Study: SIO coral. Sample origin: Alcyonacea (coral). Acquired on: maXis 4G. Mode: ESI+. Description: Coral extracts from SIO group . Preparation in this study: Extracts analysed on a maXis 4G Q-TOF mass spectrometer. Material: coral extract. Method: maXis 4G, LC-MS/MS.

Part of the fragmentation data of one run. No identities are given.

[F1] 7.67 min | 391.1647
<peaks>
[391.1636,100]
[389.2660,2]
[238.1080,1]
[237.0960,2]
[236.0984,10]
[226.1234,1]
[225.1206,2]
[188.1505,2]
[169.0550,2]
[146.1066,1]
[139.0260,1]
[120.0899,2]
[119.0862,2]
[107.0868,4]
</peaks>

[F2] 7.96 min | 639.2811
<peaks>
[639.2811,100]
[637.2825,10]
[637.2524,14]
[566.2474,8]
[565.2419,35]
[548.2339,15]
[547.2266,10]
[539.2620,13]
[538.2554,46]
[537.2515,8]
[536.2388,9]
[524.2491,7]
[523.2344,16]
[522.2520,15]
[521.2581,26]
[505.2559,7]
[503.2433,18]
[494.2683,7]
[493.2575,18]
[492.2159,22]
[479.2457,8]
[466.2315,23]
[465.2258,18]
[453.2268,7]
[452.2234,7]
[451.2133,21]
[422.2389,9]
[421.2441,7]
</peaks>

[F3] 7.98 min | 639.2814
<peaks>
[639.2800,100]
[567.2535,5]
[566.2456,11]
[565.2427,20]
[548.2358,7]
[547.2327,8]
[540.2643,4]
[539.2580,7]
[538.2548,42]
[537.2479,10]
[523.2338,9]
[522.2607,5]
[521.2560,16]
[509.2184,8]
[504.2447,8]
[503.2426,16]
[495.2666,5]
[494.2655,9]
[493.2597,15]
[492.2142,9]
[467.2419,7]
[466.2343,27]
[465.2288,16]
[452.2172,10]
[451.2109,19]
[422.2452,6]
[421.2412,7]
[420.2248,4]
</peaks>

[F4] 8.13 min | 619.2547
<peaks>
[617.2488,81]
[605.2750,66]
[577.2395,35]
[559.2352,100]
[551.2589,81]
[550.2580,86]
[549.2473,57]
[548.2416,49]
[547.2377,59]
[546.2135,35]
[535.2330,34]
[534.2348,50]
[531.2388,91]
[521.2552,40]
[515.2415,63]
[504.2536,37]
[503.2498,35]
[500.2160,67]
[499.2094,53]
[487.2433,30]
[486.2011,32]
[485.2323,69]
[477.9963,31]
[477.2214,46]
[476.2147,61]
[474.2404,37]
[460.2334,35]
[459.2208,63]
</peaks>

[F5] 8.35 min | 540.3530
<peaks>
[540.3555,9]
[538.2801,39]
[537.8864,6]
[537.2747,100]
[537.1707,5]
[536.2759,10]
[509.2766,22]
[508.2277,5]
[465.2869,5]
[463.2407,5]
[449.2218,7]
[437.2635,7]
[436.2519,7]
[435.3347,6]
[435.2133,4]
[133.0873,7]
</peaks>

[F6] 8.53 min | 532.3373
<peaks>
[532.3364,27]
[520.2594,11]
[519.2386,14]
[516.2423,21]
[515.2440,16]
[508.2804,24]
[507.2737,100]
[506.2272,27]
[463.2857,17]
[462.2332,29]
[461.2284,38]
[449.2573,15]
[448.2330,17]
[447.2168,85]
[436.2506,17]
[435.2553,86]
[434.2341,32]
[433.1985,40]
[420.2354,14]
[419.1900,11]
[239.1547,10]
</peaks>

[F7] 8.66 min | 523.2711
<peaks>
[523.2700,100]
[487.0806,4]
[485.2943,3]
[333.1892,5]
[332.2266,3]
[331.2275,5]
[330.2233,4]
[329.2286,4]
[109.1057,6]
</peaks>

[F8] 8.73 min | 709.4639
<peaks>
[709.4621,100]
[668.4221,4]
[667.4062,5]
[376.2352,6]
[275.0841,5]
[236.1416,6]
</peaks>

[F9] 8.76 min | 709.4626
<peaks>
[709.4641,100]
[707.4853,2]
[705.5109,5]
[667.4030,3]
[321.1985,3]
[231.1129,3]
[92.0587,4]
</peaks>

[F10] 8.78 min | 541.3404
<peaks>
[541.3411,100]
[499.2964,5]
[122.1016,3]
[106.0775,3]
[105.0662,2]
</peaks>

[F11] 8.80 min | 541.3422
<peaks>
[541.3415,100]
[532.0161,3]
[501.2895,3]
[499.2999,3]
</peaks>

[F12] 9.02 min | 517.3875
<peaks>
[517.3872,100]
[419.3625,5]
[401.3367,12]
[401.3092,8]
[386.3433,5]
[385.3521,5]
[383.3316,7]
[374.3542,5]
[373.3459,8]
[291.2671,5]
[171.0654,27]
[149.1004,7]
[131.0783,7]
[119.0852,7]
[117.0519,7]
[105.0666,7]
[97.0661,15]
</peaks>

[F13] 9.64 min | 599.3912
<peaks>
[599.3900,100]
[539.3721,4]
[518.3924,8]
[517.3845,4]
[499.3734,4]
[441.3273,5]
[333.2365,4]
[217.1587,7]
[171.1214,4]
[171.0680,10]
[159.0619,8]
[117.0542,4]
[109.0889,5]
</peaks>

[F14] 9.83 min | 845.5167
<peaks>
[845.5173,100]
[843.7003,20]
[841.6953,4]
[587.4614,9]
[585.4503,4]
[545.2858,7]
[544.2949,29]
[543.2940,45]
[535.4275,5]
[521.3091,5]
[360.2675,9]
[359.2537,7]
[325.2209,4]
[291.1882,6]
[215.1766,5]
[201.1635,9]
[188.1613,5]
[185.0377,4]
[175.1422,7]
[173.1340,5]
[161.1338,4]
[159.1189,7]
[145.0492,6]
[141.0561,5]
[133.1063,5]
[131.0878,4]
[127.0372,8]
[117.0760,4]
</peaks>

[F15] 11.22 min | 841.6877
<peaks>
[841.6891,100]
[839.6599,10]
[783.5834,8]
[731.4929,12]
[588.4643,9]
[587.4537,10]
[586.4503,27]
[585.4477,46]
[564.4704,18]
[563.4589,12]
[552.5004,11]
[551.5028,21]
[547.4679,14]
[521.5880,8]
[503.2369,7]
[313.2731,10]
[293.2070,8]
[292.1958,17]
[291.1936,92]
[286.1930,7]
[251.1973,11]
[242.2986,7]
[239.2358,8]
[159.1616,7]
[137.1386,8]
[125.0994,10]
[107.0828,10]
[95.0869,12]
</peaks>

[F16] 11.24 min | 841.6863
<peaks>
[841.6877,100]
[839.6647,8]
[821.6830,6]
[820.7176,6]
[730.3186,7]
[675.2964,5]
[619.2823,5]
[586.4528,14]
[585.4464,26]
[583.4705,5]
[564.4631,9]
[563.4584,6]
[553.5540,6]
[552.4984,11]
[551.4996,32]
[471.2480,5]
[315.2906,5]
[293.2117,9]
[292.1941,17]
[291.1930,53]
[252.2057,8]
[251.2005,8]
[236.2118,6]
[224.2023,5]
[155.1051,4]
[151.1452,5]
[125.0981,5]
[117.0928,5]
</peaks>

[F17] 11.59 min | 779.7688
<peaks>
[779.7679,100]
[776.1944,3]
[767.7739,3]
[614.0399,3]
[525.4688,4]
[524.4619,7]
[523.4594,27]
[512.5967,2]
[501.4611,2]
[500.5489,3]
[499.4422,4]
[498.4393,8]
[497.4358,20]
[340.3738,3]
[339.3815,6]
[335.3242,3]
[315.3582,3]
[314.3574,6]
[313.3553,4]
[265.3274,5]
[240.3008,2]
[185.0925,3]
[175.1787,3]
[149.1761,3]
[121.1337,3]
[111.1463,3]
[111.0716,3]
[109.0896,3]
</peaks>

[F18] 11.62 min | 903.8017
<peaks>
[903.8002,100]
[886.7831,5]
[885.7839,11]
[799.7639,6]
[627.4344,8]
[626.4331,30]
[625.4316,52]
[624.4254,8]
[608.4169,15]
[607.4120,20]
[606.4031,11]
[582.4296,8]
[581.4290,14]
[579.4123,5]
[567.4000,4]
[566.3966,27]
[565.3930,60]
[547.3765,8]
[540.4044,7]
[539.4021,20]
[538.3981,55]
[537.3915,28]
[523.3841,4]
[522.3953,6]
[521.3915,17]
[520.3810,5]
[504.3758,9]
[503.3752,23]
</peaks>

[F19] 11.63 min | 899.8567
<peaks>
[899.8450,5]
[886.7880,8]
[885.7825,20]
[799.7603,9]
[626.4325,33]
[625.4299,100]
[625.3665,7]
[624.4207,9]
[608.4244,10]
[607.4135,33]
[606.4047,23]
[582.4315,6]
[581.4288,23]
[579.4124,5]
[566.3981,27]
[565.3926,89]
[547.3721,14]
[539.3998,19]
[538.3976,99]
[537.3899,53]
[522.3959,6]
[521.3921,27]
[520.3808,10]
[504.3770,10]
[503.3746,53]
[494.3966,5]
[493.3848,6]
[466.3597,5]
</peaks>

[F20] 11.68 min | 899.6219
<peaks>
[886.5569,10]
[885.5519,25]
[799.5563,2]
[626.2682,18]
[625.2655,100]
[624.2570,13]
[608.2570,3]
[607.2545,18]
[606.2462,5]
[582.2739,2]
[581.2752,13]
[566.2470,4]
[565.2448,19]
[539.2587,3]
[538.2554,20]
[537.2490,16]
[521.2515,4]
[503.2440,7]
</peaks>

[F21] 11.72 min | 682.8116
<peaks>
[666.4598,4]
[665.4544,13]
[664.4537,67]
[664.3932,7]
[663.4502,100]
[663.3855,8]
[648.3992,4]
[609.3981,6]
[608.3906,10]
[607.5040,3]
[607.3881,40]
[553.3315,11]
[552.3272,29]
[552.1902,3]
[551.3270,76]
[511.3133,3]
[497.2714,10]
[496.2666,32]
[495.2639,60]
[475.2820,3]
[440.2059,3]
[439.2007,14]
[383.1330,6]
[320.2100,5]
[296.1928,4]
[261.1641,3]
[233.1645,4]
[117.0904,5]
</peaks>

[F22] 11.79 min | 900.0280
<peaks>
[900.0244,10]
[887.0087,4]
[886.0073,13]
[816.9724,4]
[799.9609,4]
[626.5941,26]
[625.5856,100]
[624.5888,4]
[621.5891,4]
[608.5712,6]
[607.5677,25]
[606.5583,19]
[582.5894,6]
[581.5771,26]
[579.5549,5]
[566.5408,18]
[565.5348,72]
[563.5423,5]
[547.5146,9]
[539.5355,13]
[538.5343,81]
[537.5232,27]
[537.4506,4]
[521.5229,22]
[503.5041,36]
[503.4522,5]
[492.4863,5]
[475.4779,4]
</peaks>

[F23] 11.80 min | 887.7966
<peaks>
[887.7970,58]
[870.7872,5]
[869.7770,8]
[828.7774,3]
[611.4299,4]
[610.4291,23]
[609.4262,35]
[608.4219,23]
[593.4145,5]
[592.4146,39]
[591.4103,100]
[590.3995,6]
[560.3820,9]
[559.3738,24]
[551.4038,3]
[550.3937,7]
[549.3935,20]
[548.3885,7]
[537.3757,4]
[536.3822,3]
[533.3798,6]
[532.3758,12]
[531.3740,31]
[521.3873,3]
[521.3545,4]
[515.3718,5]
[503.3723,4]
[475.3322,3]
</peaks>

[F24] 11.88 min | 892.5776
<peaks>
[890.5762,17]
[889.5729,68]
[888.5695,100]
[887.5674,8]
[871.5634,7]
[870.5575,8]
[611.2740,11]
[610.2722,40]
[609.2660,33]
[608.2626,8]
[594.2687,6]
[593.2666,35]
[592.2617,82]
[591.2580,53]
[561.2390,7]
[560.2342,28]
[559.2323,12]
[551.2547,5]
[550.2501,16]
[549.2463,12]
[548.2395,7]
[533.2449,9]
[532.2433,31]
[531.2371,14]
[516.2461,4]
[515.2432,3]
[504.2468,6]
[503.2391,7]
</peaks>

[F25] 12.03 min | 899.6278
<peaks>
[895.7321,6]
[886.5609,15]
[885.5532,36]
[626.2679,23]
[626.1472,6]
[625.2643,100]
[624.2573,35]
[623.2413,19]
[608.2566,9]
[607.2535,34]
[606.2346,8]
[582.2725,17]
[581.2758,14]
[580.2715,5]
[579.2753,6]
[566.2469,9]
[565.2415,29]
[539.2495,11]
[538.2570,28]
[537.2471,11]
[521.2454,10]
[503.2453,14]
[219.1530,7]
</peaks>

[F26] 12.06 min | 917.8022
<peaks>
[917.8057,60]
[885.7817,4]
[831.7657,4]
[830.7764,11]
[640.4415,7]
[639.4329,23]
[638.4291,5]
[622.4296,4]
[621.4032,3]
[609.4079,3]
[607.3996,11]
[606.3908,5]
[591.4009,7]
[580.3976,6]
[579.3972,11]
[554.4154,11]
[553.4106,30]
[552.4055,62]
[551.3995,100]
[551.3065,3]
[551.2576,3]
[550.3686,3]
[547.3663,4]
[507.4099,4]
[493.3841,5]
[479.3607,5]
[474.3169,5]
[311.1891,3]
</peaks>

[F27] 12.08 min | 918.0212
<peaks>
[918.0208,42]
[830.9709,8]
[678.6273,5]
[677.6223,8]
[659.6069,7]
[641.6021,5]
[640.5898,18]
[639.5901,30]
[607.5454,16]
[606.5352,4]
[592.5472,8]
[591.5436,43]
[580.5484,6]
[579.5405,4]
[563.5289,4]
[559.5013,8]
[553.5385,20]
[552.5356,75]
[551.5306,100]
[550.5276,4]
[547.4963,4]
[538.5189,4]
[537.5054,4]
[531.4914,11]
[505.4895,4]
[503.4838,4]
[477.4907,4]
[476.4967,5]
</peaks>

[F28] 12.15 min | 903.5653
<peaks>
[903.5671,100]
[900.5901,6]
[886.5691,15]
[885.5534,17]
[799.5475,6]
[627.2802,13]
[626.2706,46]
[625.2671,88]
[624.2558,7]
[608.2588,7]
[607.2571,30]
[606.2665,7]
[591.2517,9]
[582.2879,6]
[581.2743,26]
[580.2649,10]
[567.2545,10]
[566.2479,20]
[565.2457,57]
[540.2785,9]
[539.2600,28]
[538.2570,63]
[537.2492,39]
[522.2472,9]
[521.2564,20]
[504.2491,12]
[503.2466,26]
[491.2063,6]
</peaks>

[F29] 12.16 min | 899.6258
<peaks>
[885.5543,59]
[799.5123,8]
[626.2677,37]
[625.2705,100]
[625.1998,17]
[624.2619,34]
[623.2619,9]
[608.2737,8]
[607.2468,22]
[581.2742,20]
[565.2469,32]
[539.2609,12]
[538.2524,20]
[537.2472,27]
[524.3537,13]
[522.2473,11]
[521.2606,21]
[494.2722,14]
[392.2783,10]
[233.1718,13]
[159.1394,12]
</peaks>

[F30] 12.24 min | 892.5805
<peaks>
[890.5761,19]
[889.5756,64]
[888.5727,100]
[887.5692,9]
[612.2803,6]
[611.2755,29]
[610.2741,67]
[609.2700,49]
[608.2609,11]
[593.2673,9]
[592.2629,34]
[591.2604,22]
[577.2398,5]
[560.2368,11]
[559.2341,8]
[551.2567,9]
[550.2510,23]
[549.2473,18]
[548.2382,8]
[537.2425,5]
[536.2381,4]
[533.2417,4]
[532.2422,12]
[531.2394,9]
[521.2537,3]
[515.2464,3]
[504.2459,7]
[503.2406,6]
</peaks>

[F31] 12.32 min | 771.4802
<peaks>
[771.4836,86]
[647.4412,10]
[535.2681,7]
[534.2477,6]
[533.2511,36]
[531.2535,8]
[517.2512,13]
[516.2482,35]
[515.2416,100]
[506.2405,8]
[500.2188,11]
[487.2448,17]
[473.2333,12]
[473.1987,9]
[149.1340,8]
</peaks>

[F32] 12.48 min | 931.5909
<peaks>
[931.5925,62]
[885.5317,5]
[845.5820,6]
[844.5786,15]
[829.5581,6]
[790.2910,6]
[758.0333,6]
[655.3068,9]
[654.3053,13]
[654.2646,6]
[653.2941,23]
[651.4662,5]
[651.2646,6]
[621.2759,6]
[607.2496,16]
[606.2508,7]
[593.2712,15]
[574.1990,8]
[568.2820,9]
[567.2910,18]
[566.2833,93]
[565.3797,6]
[565.2772,100]
[563.2308,11]
[548.2318,5]
[545.2540,8]
[494.2619,6]
[493.2505,6]
</peaks>

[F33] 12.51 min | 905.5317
<peaks>
[905.5286,56]
[903.5565,31]
[902.5474,10]
[885.5419,10]
[631.2505,14]
[630.2437,16]
[629.2333,38]
[628.2327,65]
[627.2310,67]
[626.2277,40]
[625.2637,29]
[609.2621,8]
[608.2574,9]
[608.2242,9]
[607.2502,30]
[592.2560,9]
[591.2578,10]
[587.2548,13]
[570.2093,12]
[569.2130,13]
[568.2154,28]
[567.2120,100]
[565.2415,31]
[555.2546,9]
[539.2612,10]
[538.2523,22]
[537.2287,22]
[503.2358,15]
</peaks>
